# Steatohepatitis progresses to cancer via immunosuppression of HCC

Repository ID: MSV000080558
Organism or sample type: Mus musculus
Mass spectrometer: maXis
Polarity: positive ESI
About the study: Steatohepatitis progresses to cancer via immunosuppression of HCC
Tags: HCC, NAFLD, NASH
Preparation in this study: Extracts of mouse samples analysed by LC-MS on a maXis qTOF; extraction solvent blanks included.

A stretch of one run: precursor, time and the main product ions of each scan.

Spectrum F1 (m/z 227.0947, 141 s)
<peaks>
84.044:18.1
84.081:15.8
87.026:100.0
89.037:14.1
94.064:15.8
106.065:42.9
110.070:20.9
115.021:62.9
130.050:15.5
132.082:39.7
147.093:26.0
157.076:35.0
160.043:13.9
161.081:37.6
164.055:17.4
174.106:15.3
175.087:78.0
187.091:18.3
192.113:32.5
204.093:38.7
209.075:22.5
227.095:90.7
</peaks>

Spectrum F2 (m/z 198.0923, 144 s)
<peaks>
84.080:19.1
86.102:24.3
87.026:72.1
106.064:100.0
115.022:83.0
115.054:17.0
116.075:27.9
120.080:31.7
123.010:13.5
132.080:48.4
133.031:27.0
146.062:19.1
147.088:14.4
153.065:14.1
157.075:23.8
164.055:24.3
175.087:59.5
176.088:22.9
176.970:20.5
177.104:43.7
181.096:30.8
198.091:46.3
</peaks>

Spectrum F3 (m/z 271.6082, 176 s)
<peaks>
106.065:80.1
110.073:16.0
114.039:25.6
115.036:8.4
116.071:7.7
120.080:24.2
128.105:8.2
130.065:8.4
146.057:7.4
148.078:18.6
160.043:100.0
161.050:17.0
175.121:11.3
176.070:8.2
181.052:8.4
191.083:12.0
193.098:27.8
194.099:13.1
209.090:8.2
225.103:10.0
241.133:7.9
249.045:10.1
</peaks>

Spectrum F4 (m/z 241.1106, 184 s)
<peaks>
83.045:11.2
86.097:100.0
87.027:30.6
105.038:10.0
106.065:24.9
107.063:10.7
115.020:17.1
116.064:12.6
120.081:16.9
132.080:12.4
133.029:10.7
139.112:24.9
157.078:12.1
160.044:74.8
167.105:43.2
174.058:10.9
175.088:26.1
201.066:10.9
209.099:29.2
211.067:10.9
219.152:32.1
224.118:13.1
</peaks>

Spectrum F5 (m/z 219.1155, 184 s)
<peaks>
86.094:50.4
87.027:49.0
91.056:21.2
106.065:100.0
110.071:39.7
115.022:74.9
122.071:20.5
130.097:21.9
133.033:70.2
149.097:23.2
150.072:19.9
157.077:48.4
158.093:25.8
164.058:20.5
171.956:27.8
177.092:58.3
192.113:57.6
196.114:33.8
197.047:31.8
204.109:20.5
206.782:23.2
213.135:68.3
</peaks>

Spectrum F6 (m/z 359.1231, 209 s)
<peaks>
87.026:6.7
106.065:24.4
114.038:14.2
115.021:5.5
128.053:4.7
160.043:100.0
161.047:6.4
162.042:4.5
174.058:8.7
175.086:4.1
191.085:7.2
201.067:7.8
259.073:4.4
307.111:5.5
324.137:28.3
325.141:6.0
333.091:21.7
334.098:4.2
337.130:11.6
</peaks>

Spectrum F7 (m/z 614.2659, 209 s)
<peaks>
110.071:10.8
126.021:14.9
148.005:11.4
171.114:8.3
208.065:10.4
223.150:18.1
227.142:9.0
251.157:10.8
337.251:16.0
395.253:12.9
398.222:9.6
462.265:100.0
463.268:18.8
480.278:29.8
481.281:8.6
498.285:42.7
500.212:14.3
500.286:12.2
502.260:20.5
516.297:11.6
520.270:25.8
536.234:14.3
</peaks>

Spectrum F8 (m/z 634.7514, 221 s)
<peaks>
106.063:13.6
126.022:18.2
160.042:14.8
174.056:10.9
201.067:9.6
279.114:9.3
307.109:9.8
319.242:7.9
324.138:37.5
333.095:9.2
337.253:40.4
338.255:14.2
462.266:100.0
463.271:31.5
464.265:9.1
480.278:50.6
481.274:11.6
483.168:7.8
498.284:31.3
514.220:13.8
524.195:11.1
536.237:33.5
</peaks>

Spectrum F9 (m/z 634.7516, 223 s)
<peaks>
106.065:9.8
126.026:14.6
151.086:10.4
174.055:10.4
199.149:12.5
208.067:14.3
211.149:9.3
229.160:10.0
307.112:17.2
324.137:28.5
333.092:12.3
337.254:44.9
462.269:100.0
463.275:30.7
480.279:67.6
481.283:23.4
498.290:28.7
500.210:11.2
514.210:12.2
536.234:61.8
537.239:38.1
632.341:10.0
</peaks>

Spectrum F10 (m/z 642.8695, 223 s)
<peaks>
86.096:17.8
116.072:11.0
120.081:12.5
136.077:13.0
159.117:7.7
175.123:9.0
187.107:8.4
195.080:15.0
212.105:17.8
215.143:13.3
267.112:8.3
272.165:12.1
278.112:12.8
295.135:12.1
312.189:11.7
381.745:11.0
408.222:11.0
480.275:17.0
481.279:10.1
640.347:8.0
641.357:10.1
642.868:100.0
</peaks>

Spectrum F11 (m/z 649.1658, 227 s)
<peaks>
126.025:10.7
159.091:10.7
173.131:9.4
201.064:11.4
213.124:11.7
217.113:15.5
221.127:9.5
462.270:35.2
480.274:18.3
500.152:19.7
515.181:21.5
516.183:40.5
517.194:11.3
532.192:9.5
533.190:44.9
534.197:46.9
536.172:9.4
551.200:89.2
552.204:100.0
553.216:11.7
570.229:13.3
647.354:14.8
</peaks>

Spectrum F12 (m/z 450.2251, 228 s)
<peaks>
86.095:13.4
120.081:67.6
130.052:18.7
159.083:11.7
160.043:22.5
173.135:6.9
175.119:9.9
191.121:47.2
192.122:7.3
213.092:14.5
219.115:34.2
235.105:7.6
285.116:7.4
285.190:14.6
341.174:100.0
341.669:28.5
432.245:7.8
433.333:14.1
434.338:10.6
447.317:8.0
448.234:11.2
448.280:7.2
</peaks>

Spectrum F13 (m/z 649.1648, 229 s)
<peaks>
159.090:18.6
213.122:17.7
244.123:15.6
244.168:11.6
261.110:11.8
337.249:18.6
462.267:24.4
480.286:16.5
490.170:12.8
500.156:14.3
515.182:25.1
516.186:70.2
533.188:54.6
534.194:41.2
535.198:13.2
536.189:14.6
549.195:11.8
551.198:100.0
552.210:82.3
553.205:14.3
647.321:30.0
647.371:15.4
</peaks>

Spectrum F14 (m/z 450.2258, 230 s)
<peaks>
86.096:7.0
116.066:6.0
120.081:100.0
122.025:6.8
130.048:10.8
147.116:5.9
175.118:10.6
185.092:7.7
187.147:7.2
191.118:54.7
197.134:9.2
213.087:17.8
219.116:26.9
229.155:8.3
235.107:10.2
261.162:7.0
275.170:8.5
285.188:7.2
341.173:93.6
341.672:34.5
342.173:10.2
433.333:18.8
</peaks>

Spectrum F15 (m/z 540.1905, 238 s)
<peaks>
106.064:100.0
121.066:20.5
126.025:18.6
148.004:58.1
160.040:39.7
201.065:20.5
201.118:25.2
213.127:25.6
226.123:19.2
296.145:20.8
333.088:47.0
364.129:41.7
381.154:68.1
479.266:25.6
484.241:19.6
502.253:19.9
520.260:25.2
537.269:27.4
537.317:20.8
538.279:95.9
538.319:32.2
540.188:61.8
</peaks>

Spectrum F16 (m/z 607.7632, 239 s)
<peaks>
106.066:41.5
126.022:41.7
159.117:8.8
160.043:54.3
161.131:13.4
191.085:10.5
201.064:20.4
259.072:11.7
324.136:11.5
333.091:42.9
337.255:20.8
350.114:14.1
355.264:9.0
364.131:18.0
381.155:14.5
462.268:51.2
463.270:12.0
480.275:100.0
481.275:19.6
498.285:18.4
540.188:70.4
541.191:16.7
</peaks>

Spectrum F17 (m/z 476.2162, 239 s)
<peaks>
117.036:7.5
126.020:4.6
130.050:4.7
164.038:19.6
193.102:4.4
211.118:4.3
213.124:100.0
214.128:12.4
249.164:13.7
267.174:27.2
268.176:6.7
295.169:11.1
313.182:7.6
337.256:4.1
462.270:6.6
</peaks>

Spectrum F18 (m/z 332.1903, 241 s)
<peaks>
91.053:18.0
126.024:18.0
146.167:32.9
149.137:17.7
157.101:17.3
164.040:21.2
195.119:23.3
201.129:26.9
205.157:24.0
209.153:18.7
211.111:27.6
211.153:37.5
223.155:19.4
267.176:100.0
268.177:23.3
285.183:41.7
290.176:19.4
297.182:24.4
308.905:18.7
315.165:83.4
316.160:30.8
332.188:98.2
</peaks>

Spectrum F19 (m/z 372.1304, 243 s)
<peaks>
86.094:63.1
114.039:33.8
121.104:26.3
130.048:25.9
130.063:25.9
133.101:30.7
160.042:100.0
165.131:34.2
173.070:25.0
177.097:34.2
181.122:34.2
209.119:29.8
217.124:30.7
227.176:25.0
275.199:32.4
324.136:27.6
333.094:50.9
335.211:29.8
350.140:64.9
351.125:26.3
370.272:36.0
370.331:54.4
</peaks>

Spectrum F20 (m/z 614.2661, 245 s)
<peaks>
120.084:33.8
136.076:25.4
148.006:25.1
184.072:27.2
185.128:21.1
199.150:20.2
201.068:24.8
215.145:21.1
329.218:20.5
462.268:100.0
463.270:18.7
480.273:26.9
484.248:19.6
498.288:23.0
499.293:21.4
502.248:21.8
518.323:20.8
520.276:40.2
534.190:18.1
536.229:24.5
611.294:25.1
612.228:20.2
</peaks>

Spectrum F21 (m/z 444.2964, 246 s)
<peaks>
86.096:7.7
116.072:5.0
130.050:8.6
131.085:6.4
144.104:5.3
159.091:9.6
160.044:7.0
179.107:5.0
215.141:6.3
219.174:5.3
223.166:8.4
247.169:7.0
253.104:9.6
265.177:8.9
407.256:5.4
408.214:9.9
425.268:7.9
426.193:7.6
427.285:12.5
429.290:6.1
442.291:8.9
444.294:100.0
</peaks>

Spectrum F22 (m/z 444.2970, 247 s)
<peaks>
86.096:6.8
116.071:7.6
120.083:8.3
121.102:6.8
126.023:9.0
129.075:8.7
130.051:8.2
143.104:7.5
155.106:9.8
156.114:7.0
160.044:10.5
228.151:5.8
253.105:8.3
265.182:8.1
341.201:5.8
407.248:8.3
409.267:5.9
426.227:8.2
427.284:7.0
442.193:5.9
442.273:7.2
444.295:100.0
</peaks>

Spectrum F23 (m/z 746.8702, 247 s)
<peaks>
86.095:15.0
120.082:7.1
136.077:7.0
169.098:11.3
203.104:100.0
204.109:14.3
216.099:6.0
324.136:8.5
462.259:11.0
475.162:6.2
480.278:12.4
498.280:6.6
536.228:10.8
573.350:5.7
580.273:6.6
645.830:18.3
646.330:6.5
646.830:11.3
679.345:5.8
743.391:12.0
744.418:10.2
746.875:12.5
</peaks>

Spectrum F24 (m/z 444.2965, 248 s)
<peaks>
99.079:6.2
121.100:8.1
133.102:7.1
138.059:7.3
149.137:7.1
157.102:8.4
159.117:6.6
160.045:13.3
201.129:6.3
203.098:11.0
223.168:15.5
253.110:14.9
265.183:19.5
288.065:6.4
333.087:6.4
372.227:6.9
409.273:6.9
427.229:6.4
429.302:9.2
442.234:12.5
442.263:14.7
444.296:100.0
</peaks>

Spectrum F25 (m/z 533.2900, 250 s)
<peaks>
85.028:3.1
120.083:2.8
126.022:9.3
133.106:2.4
138.053:3.1
144.100:2.4
160.043:6.4
204.087:10.9
213.126:2.6
247.174:4.3
257.187:3.0
333.092:3.0
349.205:2.1
372.183:3.5
407.288:3.3
408.273:17.2
409.280:6.2
512.264:2.6
514.272:2.1
531.272:3.3
531.308:2.1
533.288:100.0
</peaks>

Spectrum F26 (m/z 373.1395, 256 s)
<peaks>
87.027:6.9
106.065:23.8
114.038:31.9
122.028:8.1
146.055:5.9
149.099:6.5
160.042:100.0
161.048:6.2
161.093:5.7
162.041:8.0
186.065:5.8
190.074:7.5
201.068:18.0
251.122:8.7
259.067:10.0
324.135:6.7
333.087:19.8
334.091:6.7
350.135:5.8
357.163:7.8
371.192:6.8
373.137:9.4
</peaks>

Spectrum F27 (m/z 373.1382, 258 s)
<peaks>
106.065:26.8
114.038:17.8
130.064:6.6
144.044:5.2
146.060:10.1
160.043:100.0
161.047:10.2
162.040:6.3
164.039:11.2
173.071:8.4
191.082:5.4
192.105:5.9
201.065:7.0
208.106:6.5
213.064:7.5
217.065:5.5
237.126:6.5
259.068:14.3
263.109:8.4
290.101:5.9
333.089:22.7
350.121:7.1
</peaks>

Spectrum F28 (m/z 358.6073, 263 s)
<peaks>
86.094:4.3
105.034:13.6
106.065:17.9
114.038:17.4
128.052:5.5
160.043:100.0
161.043:6.9
174.060:5.4
191.081:4.8
307.107:4.8
321.095:5.5
324.140:14.5
333.090:8.2
341.245:4.0
</peaks>

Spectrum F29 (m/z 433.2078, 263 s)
<peaks>
126.022:100.0
137.097:14.2
139.110:20.8
147.088:17.3
159.115:23.0
160.042:66.7
175.085:30.8
199.147:21.4
279.238:17.0
293.209:32.0
307.112:26.1
311.215:21.3
324.134:45.5
333.089:15.2
355.262:14.5
368.123:19.7
398.226:13.4
413.310:23.4
414.230:14.7
414.309:15.5
416.247:27.5
431.315:16.4
</peaks>

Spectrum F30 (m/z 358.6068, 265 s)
<peaks>
105.033:14.0
106.066:11.6
107.068:4.3
114.037:14.3
128.052:4.1
147.093:4.8
160.043:100.0
161.045:11.1
174.059:13.4
191.086:5.2
333.091:5.8
349.088:5.5
</peaks>

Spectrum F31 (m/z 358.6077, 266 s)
<peaks>
105.034:8.8
106.064:9.1
114.038:23.0
128.054:4.1
160.043:100.0
161.046:7.0
162.037:7.0
174.060:9.8
175.087:5.5
191.083:5.6
295.104:5.0
307.112:7.5
324.137:12.7
333.091:9.7
349.087:6.1
</peaks>

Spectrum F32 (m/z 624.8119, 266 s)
<peaks>
120.081:8.2
132.082:9.8
185.164:25.7
213.161:18.7
215.138:9.2
235.109:8.2
247.112:100.0
248.114:16.9
253.198:7.7
263.096:10.1
267.113:11.3
337.248:8.0
462.267:14.9
463.269:9.9
480.277:9.6
501.267:8.5
501.750:10.9
524.283:8.1
529.208:11.0
622.020:15.5
622.346:9.6
624.816:49.2
</peaks>

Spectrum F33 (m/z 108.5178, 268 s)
<peaks>
77.994:47.2
78.071:80.6
87.003:88.9
96.010:72.2
99.016:55.6
105.016:100.0
</peaks>

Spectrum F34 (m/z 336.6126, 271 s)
<peaks>
106.066:26.2
122.025:9.6
126.027:8.9
128.055:17.3
130.061:9.8
160.044:100.0
174.060:21.9
175.076:9.6
187.110:17.8
191.085:12.1
225.127:12.8
273.185:10.0
275.133:10.2
289.218:11.2
295.103:10.5
299.204:9.6
303.080:10.7
307.111:18.9
318.214:11.6
321.088:10.0
324.138:20.5
325.141:18.5
</peaks>

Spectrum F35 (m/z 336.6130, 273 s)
<peaks>
105.035:32.6
106.065:15.2
113.096:4.4
114.038:18.7
115.021:5.2
116.029:4.0
128.055:9.6
133.105:4.3
134.062:5.3
160.043:100.0
174.059:15.4
175.089:6.9
191.089:6.2
229.124:4.7
271.203:7.5
279.120:6.4
299.204:5.8
303.081:6.7
307.110:6.5
317.168:4.8
324.140:25.7
325.146:7.9
</peaks>

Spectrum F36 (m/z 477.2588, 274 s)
<peaks>
126.022:24.3
184.066:18.0
185.093:18.6
185.134:17.0
196.132:20.2
253.157:25.5
285.203:33.2
296.204:16.4
299.165:37.3
327.207:47.9
345.217:100.0
346.224:32.3
459.277:19.1
459.303:27.5
460.240:16.6
462.267:31.6
463.279:17.5
474.305:21.6
475.264:39.1
475.309:16.8
475.340:22.7
477.259:79.3
</peaks>

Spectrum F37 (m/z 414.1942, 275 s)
<peaks>
91.053:6.2
121.061:5.8
129.092:4.6
130.051:15.4
135.046:5.5
138.026:7.9
155.089:6.9
159.116:5.0
160.043:8.8
162.024:29.0
163.151:5.4
177.091:60.2
178.095:8.7
180.036:19.7
180.098:4.9
195.102:100.0
196.103:4.9
237.187:7.9
251.164:10.6
368.191:4.6
412.267:5.9
414.195:5.1
</peaks>

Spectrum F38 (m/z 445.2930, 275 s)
<peaks>
109.101:44.1
121.102:31.9
129.107:37.8
130.050:51.6
135.118:36.7
148.003:33.0
160.042:48.9
175.084:31.4
185.138:31.9
223.169:38.8
263.166:48.9
267.163:68.1
285.190:40.9
293.126:35.6
411.301:63.3
425.256:37.2
426.256:33.5
427.282:33.0
428.247:29.8
429.302:34.0
443.264:43.1
445.293:100.0
</peaks>

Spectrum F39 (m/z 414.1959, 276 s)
<peaks>
79.054:5.1
81.071:6.4
95.085:5.4
107.085:4.8
130.051:25.9
133.100:6.0
138.023:5.3
143.122:6.5
160.044:6.8
162.023:18.3
175.116:5.4
177.092:60.3
178.093:7.9
180.033:17.6
187.144:8.8
195.103:100.0
201.163:7.8
219.179:6.5
237.187:10.9
280.195:4.7
291.193:5.2
377.233:6.0
</peaks>

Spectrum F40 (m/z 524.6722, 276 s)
<peaks>
106.066:15.4
114.037:7.5
143.062:5.1
160.043:100.0
161.046:7.4
174.057:17.3
189.068:8.6
191.086:15.3
199.052:5.1
201.065:5.7
217.060:11.4
259.074:4.5
304.109:24.1
305.112:8.5
332.100:5.0
333.092:10.4
350.120:8.9
381.152:5.4
522.180:35.7
</peaks>

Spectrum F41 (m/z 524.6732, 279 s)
<peaks>
106.064:28.3
114.038:15.6
128.053:9.7
143.060:8.8
160.043:100.0
161.047:15.8
162.043:6.2
163.086:6.5
171.056:7.5
174.058:43.5
189.067:14.3
191.086:21.2
199.051:7.3
201.070:9.4
217.062:24.9
259.070:7.9
304.108:58.1
305.111:11.1
333.093:19.9
350.119:12.8
522.182:74.9
524.671:11.4
</peaks>

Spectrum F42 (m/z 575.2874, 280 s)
<peaks>
103.054:5.5
116.071:5.1
120.081:15.6
126.022:4.7
133.101:4.3
149.096:4.0
173.134:5.3
213.123:100.0
214.129:8.4
217.136:6.7
229.155:4.5
360.191:21.8
363.173:6.0
462.263:8.7
572.326:4.4
573.268:10.8
573.319:10.9
</peaks>

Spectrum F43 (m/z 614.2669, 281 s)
<peaks>
95.085:14.3
129.102:17.8
148.002:14.9
151.040:24.9
167.072:17.5
213.123:22.1
227.144:14.6
229.154:18.1
337.255:19.2
338.266:17.2
387.136:14.6
408.690:18.1
436.213:14.6
462.268:100.0
480.279:23.5
498.292:33.5
499.290:22.1
502.261:20.1
520.274:69.0
536.261:20.3
611.338:27.8
614.269:16.6
</peaks>

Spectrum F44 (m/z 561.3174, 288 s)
<peaks>
86.096:16.6
126.023:13.3
136.076:27.9
147.114:4.9
187.142:4.9
199.149:5.2
215.140:6.6
217.062:10.6
247.111:6.8
304.109:6.7
360.194:6.4
409.706:6.8
433.253:5.9
436.306:23.4
437.308:6.5
441.211:5.7
504.315:17.4
505.318:5.8
522.326:16.9
523.326:5.8
559.286:8.6
561.319:100.0
</peaks>

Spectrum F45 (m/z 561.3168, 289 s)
<peaks>
86.095:8.2
126.022:11.7
136.076:17.2
144.103:4.0
147.094:4.9
147.113:4.8
187.145:7.3
233.128:5.1
261.121:7.0
275.203:7.8
279.156:4.1
304.103:5.3
360.196:4.5
435.317:5.2
436.308:9.4
437.303:8.2
463.286:5.3
466.248:4.5
504.306:6.0
522.319:15.7
523.317:5.0
561.320:100.0
</peaks>

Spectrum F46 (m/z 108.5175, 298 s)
<peaks>
87.004:100.0
95.936:7.0
96.009:31.5
98.014:6.5
105.013:4.6
</peaks>

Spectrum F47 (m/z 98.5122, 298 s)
<peaks>
86.010:21.3
87.005:100.0
88.006:10.9
90.947:7.0
96.010:87.8
97.012:15.2
</peaks>

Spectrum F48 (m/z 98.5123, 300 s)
<peaks>
77.999:29.2
87.003:100.0
90.947:15.7
95.012:45.8
96.009:46.3
97.012:14.4
</peaks>

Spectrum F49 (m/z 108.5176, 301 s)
<peaks>
78.000:15.6
87.004:100.0
95.011:27.0
96.010:60.1
105.016:17.2
</peaks>

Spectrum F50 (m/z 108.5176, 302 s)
<peaks>
77.998:11.1
82.997:17.8
87.005:53.9
96.010:100.0
97.954:6.1
99.950:9.1
105.013:17.8
106.016:11.8
</peaks>

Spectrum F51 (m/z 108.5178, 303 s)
<peaks>
77.999:11.5
87.004:100.0
90.950:7.6
95.012:14.2
96.010:57.5
96.079:10.8
105.015:7.1
</peaks>

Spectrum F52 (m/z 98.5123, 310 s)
<peaks>
77.998:4.6
87.006:100.0
87.099:5.2
90.943:6.7
96.010:60.5
</peaks>

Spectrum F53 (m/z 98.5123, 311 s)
<peaks>
86.005:9.7
87.004:93.7
88.005:5.4
95.016:15.6
96.010:100.0
96.993:5.6
</peaks>

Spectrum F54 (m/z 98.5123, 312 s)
<peaks>
86.005:5.5
87.004:80.4
88.003:4.5
95.012:15.6
96.010:100.0
</peaks>

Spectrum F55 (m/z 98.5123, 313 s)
<peaks>
77.996:14.9
82.996:4.3
86.006:7.7
87.004:100.0
88.008:6.4
95.011:9.2
96.010:98.4
</peaks>

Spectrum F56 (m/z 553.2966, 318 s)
<peaks>
85.027:7.2
126.025:5.4
130.051:6.1
131.088:6.7
144.100:6.0
160.040:7.2
164.037:6.3
175.112:5.9
189.162:7.1
262.148:6.0
331.189:7.1
333.096:8.4
455.318:6.3
464.274:7.1
498.328:6.1
513.225:5.9
539.301:5.7
550.324:9.2
551.237:6.6
551.295:6.2
551.333:7.2
553.294:100.0
</peaks>

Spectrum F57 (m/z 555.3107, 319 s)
<peaks>
85.030:3.3
119.085:3.9
130.049:6.1
133.103:6.0
160.044:3.5
169.135:2.4
189.165:6.8
206.085:2.9
227.113:3.0
274.111:3.2
333.205:3.1
392.281:3.8
498.304:2.9
502.299:2.9
534.322:2.4
536.251:2.7
537.327:2.7
552.247:2.5
552.312:3.6
553.223:3.8
553.297:45.7
555.311:100.0
</peaks>

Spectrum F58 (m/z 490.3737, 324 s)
<peaks>
85.029:14.5
86.097:2.6
95.085:2.2
129.103:2.8
130.067:3.5
133.102:3.0
137.098:2.2
159.093:2.6
185.166:2.2
278.214:2.2
311.264:2.5
315.193:2.6
317.248:2.8
339.259:3.3
351.159:3.6
369.176:3.0
473.287:2.3
476.297:2.3
487.228:2.7
488.255:3.9
488.360:2.3
490.373:100.0
</peaks>

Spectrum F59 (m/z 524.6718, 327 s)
<peaks>
106.067:16.2
114.039:10.2
160.043:100.0
162.038:4.3
173.072:4.1
191.083:4.8
201.067:10.4
213.067:4.4
241.060:4.5
259.071:9.4
333.091:24.9
334.099:4.7
524.672:24.0
</peaks>

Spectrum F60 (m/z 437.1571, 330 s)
<peaks>
106.065:21.7
114.036:13.9
132.080:7.4
147.093:7.0
160.043:100.0
162.042:7.0
173.071:9.9
174.059:5.8
174.105:4.2
175.087:9.2
201.063:5.9
213.064:8.0
259.071:11.1
263.118:6.2
304.106:4.2
333.092:23.9
382.190:10.2
435.230:6.8
435.276:4.7
437.160:13.0
</peaks>

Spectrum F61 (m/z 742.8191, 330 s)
<peaks>
86.097:16.5
120.079:39.0
128.060:14.2
135.121:17.4
136.081:32.9
143.119:15.5
165.090:24.8
173.130:18.7
187.145:20.3
201.125:38.7
284.194:15.8
344.192:13.9
389.179:18.7
426.192:22.6
453.266:16.5
517.197:15.5
590.273:14.5
604.328:15.2
675.875:19.7
739.401:19.4
739.435:21.9
742.821:100.0
</peaks>

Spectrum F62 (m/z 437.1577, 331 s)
<peaks>
81.070:4.3
86.099:5.6
106.065:27.6
114.037:18.2
126.019:4.8
160.043:100.0
173.072:4.9
175.087:5.8
187.085:5.1
191.086:8.6
192.115:5.1
201.063:12.0
209.108:5.2
213.059:4.3
215.082:12.5
259.072:10.9
289.091:4.5
333.090:16.4
334.100:4.7
382.195:5.5
405.149:6.0
437.159:16.4
</peaks>

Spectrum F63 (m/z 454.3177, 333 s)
<peaks>
106.066:7.8
126.024:5.2
136.077:5.6
143.085:4.8
144.106:5.2
145.098:5.7
147.117:4.3
173.079:5.2
175.110:4.3
177.131:4.9
187.144:6.4
193.032:4.6
197.095:6.5
203.141:5.8
213.082:4.8
275.200:9.1
344.222:4.8
377.229:7.3
396.129:4.6
451.492:4.7
452.211:8.8
454.316:100.0
</peaks>
